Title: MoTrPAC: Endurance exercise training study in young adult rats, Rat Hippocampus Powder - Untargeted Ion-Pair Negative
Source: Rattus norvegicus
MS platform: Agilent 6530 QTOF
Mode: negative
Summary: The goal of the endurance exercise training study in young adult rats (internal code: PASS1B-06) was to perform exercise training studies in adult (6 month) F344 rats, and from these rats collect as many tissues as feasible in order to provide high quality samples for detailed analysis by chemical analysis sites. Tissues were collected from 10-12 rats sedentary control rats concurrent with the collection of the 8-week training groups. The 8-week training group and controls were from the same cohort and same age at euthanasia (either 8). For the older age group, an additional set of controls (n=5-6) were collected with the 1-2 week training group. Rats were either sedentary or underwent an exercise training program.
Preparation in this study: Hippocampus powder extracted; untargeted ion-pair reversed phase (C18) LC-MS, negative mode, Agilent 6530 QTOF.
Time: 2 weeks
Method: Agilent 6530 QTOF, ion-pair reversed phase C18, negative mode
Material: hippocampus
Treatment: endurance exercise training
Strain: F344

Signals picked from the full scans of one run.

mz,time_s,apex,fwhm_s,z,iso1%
469.059,67,2.4e3,7,-,-
1057.458,67,2.4e3,7,-,-
1000.909,67,2.3e3,6,-,-
946.998,67,2.2e3,9,-,-
1065.448,67,2.1e3,7,-,-
846.884,67,2.0e3,7,-,-
1049.402,67,2.0e3,4,2,142
881.045,67,1.9e3,4,-,-
1000.972,67,1.8e3,7,-,-
1109.012,67,1.8e3,6,-,-
1192.907,67,1.7e3,6,-,-
1171.418,68,3.6e3,8,-,-
1124.856,68,3.1e3,4,-,-
1082.425,68,3.1e3,7,2,143
933.945,68,2.9e3,5,-,-
1106.447,68,2.5e3,8,1,109
945.999,68,2.1e3,10,-,-
1099.951,68,2.1e3,4,-,-
1098.931,70,3.4e3,7,-,-
239.127,70,2.7e3,4,-,-
928.009,70,2.5e3,7,-,-
242.080,73,3.1e3,4,-,-
127.052,73,2.7e3,4,-,-
667.231,74,4.7e3,3,-,-
278.981,74,3.1e3,3,-,-
316.117,74,3.0e3,6,-,-
286.978,74,2.4e3,4,-,-
1049.344,74,1.9e3,4,-,-
660.158,75,4.4e3,4,-,-
126.005,75,3.9e3,9,-,-
271.004,75,2.4e3,8,-,-
759.147,75,2.2e3,4,-,-
778.136,75,2.0e3,4,-,-
459.140,76,2.2e3,5,-,-
537.006,76,2.0e3,5,-,-
521.032,76,1.8e3,3,-,-
464.078,76,1.8e3,4,-,-
394.107,76,1.6e3,7,-,-
466.123,77,3.1e3,6,-,-
601.202,78,4.2e3,5,1,31
